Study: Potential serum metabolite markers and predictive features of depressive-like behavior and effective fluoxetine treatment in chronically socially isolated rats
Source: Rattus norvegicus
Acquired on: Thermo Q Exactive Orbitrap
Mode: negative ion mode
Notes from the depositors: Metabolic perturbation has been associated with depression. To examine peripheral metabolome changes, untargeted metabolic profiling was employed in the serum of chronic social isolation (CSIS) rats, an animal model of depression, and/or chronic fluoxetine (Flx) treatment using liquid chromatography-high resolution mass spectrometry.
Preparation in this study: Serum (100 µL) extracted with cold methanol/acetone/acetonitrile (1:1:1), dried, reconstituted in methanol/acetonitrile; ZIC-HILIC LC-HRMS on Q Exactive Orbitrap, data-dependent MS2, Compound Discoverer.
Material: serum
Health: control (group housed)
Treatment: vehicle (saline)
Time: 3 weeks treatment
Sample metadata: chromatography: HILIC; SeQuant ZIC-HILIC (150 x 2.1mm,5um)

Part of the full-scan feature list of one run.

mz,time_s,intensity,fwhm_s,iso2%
126.9064,861,1.1e4,139,-
235.9538,861,9.0e3,30,-
94.9258,864,1.8e4,96,-
711.8284,864,1.0e4,27,-
227.1155,868,3.8e5,17,-
294.1129,868,3.8e4,13,-
360.9740,868,1.1e4,50,-
295.1024,868,1.1e4,13,-
243.1715,871,1.5e4,17,-
77.0157,871,1.2e4,36,-
136.8644,874,1.4e5,119,-
215.0335,874,5.4e4,116,-
258.9157,874,2.5e4,139,-
121.9454,874,2.1e4,92,-
326.9033,874,1.3e4,140,-
384.9354,874,1.1e4,56,-
394.8904,874,1.1e4,46,-
229.9374,874,8.7e3,40,-
89.0280,877,2.4e5,30,-
91.0293,877,2.2e5,33,-
129.9770,877,7.1e4,106,-
188.9500,877,4.9e4,122,-
112.0054,877,1.3e4,193,-
337.0129,877,1.2e4,36,-
141.0570,877,8.3e3,66,-
126.9372,881,4.5e5,43,-
71.0139,881,1.2e5,26,-
224.0780,881,1.0e5,16,-
214.0494,881,6.2e4,13,-
268.1038,881,6.0e4,13,-
89.0467,881,4.4e4,33,-
216.0461,881,1.8e4,17,-
207.9192,881,1.1e4,99,-
116.9085,884,2.0e5,46,-
86.0002,884,1.9e5,23,-
118.9054,884,1.8e5,53,-
130.9312,884,5.0e4,126,-
197.1050,884,4.7e4,13,-
89.0158,884,4.7e4,43,-
129.0206,884,3.6e4,49,-
162.8950,884,3.4e4,69,-
160.8979,884,3.3e4,129,-
89.0349,884,3.0e4,26,-
324.9239,884,1.3e4,59,-
157.0516,884,1.1e4,166,-
94.9815,884,1.0e4,99,-
178.9782,884,8.8e3,112,-
132.8691,887,4.9e5,56,-
134.8663,887,3.3e5,119,-
128.9343,887,2.6e5,53,-
73.9707,887,9.7e4,30,-
119.9483,887,5.7e4,96,-
138.8614,887,2.5e4,116,-
338.9794,887,1.3e4,69,-
240.9469,887,1.0e4,53,-
63.9925,887,1.0e4,129,-
146.9398,891,2.5e5,70,-
258.1458,891,6.0e4,16,-
143.0361,891,5.0e4,189,-
89.0370,891,2.9e4,20,-
90.9341,891,1.4e4,122,-
177.0129,891,1.2e4,40,-
253.1195,891,1.1e4,30,-
218.9826,891,8.9e3,136,-
128.0730,891,8.8e3,183,-
383.0059,891,8.2e3,33,-
201.1365,894,3.9e5,13,-
130.9848,894,1.2e5,20,-
77.0156,894,1.4e4,33,-
302.9295,894,9.7e3,56,-
122.8996,894,9.3e3,109,-
91.0293,897,2.1e5,36,-
131.9857,897,1.9e4,56,-
294.9533,897,1.8e4,39,-
132.8691,901,4.7e5,13,-
89.0349,901,4.4e4,39,-
102.9898,901,2.4e4,73,-
172.9950,901,2.3e4,66,-
127.9406,901,1.2e4,159,-
136.9110,901,1.0e4,99,-
101.9820,901,8.7e3,79,-
128.9343,904,2.6e5,26,-
132.9824,904,2.4e4,56,-
71.0139,907,1.0e5,16,-
195.0894,907,7.4e4,13,-
89.0020,907,5.1e4,13,-
234.9549,907,1.0e4,20,-
182.8973,907,8.7e3,69,-
170.8342,907,8.6e3,23,-
274.1407,910,7.3e4,13,-
203.0055,910,5.6e4,66,-
226.9665,910,4.3e4,63,-
89.0162,910,4.1e4,36,-
135.9462,910,1.7e4,16,-
148.9508,910,1.6e4,49,-
315.0184,910,1.5e4,72,-
126.9372,914,4.0e5,40,-
217.1197,914,8.6e4,13,-
315.1673,914,4.1e4,16,-
157.0002,914,4.0e4,69,-
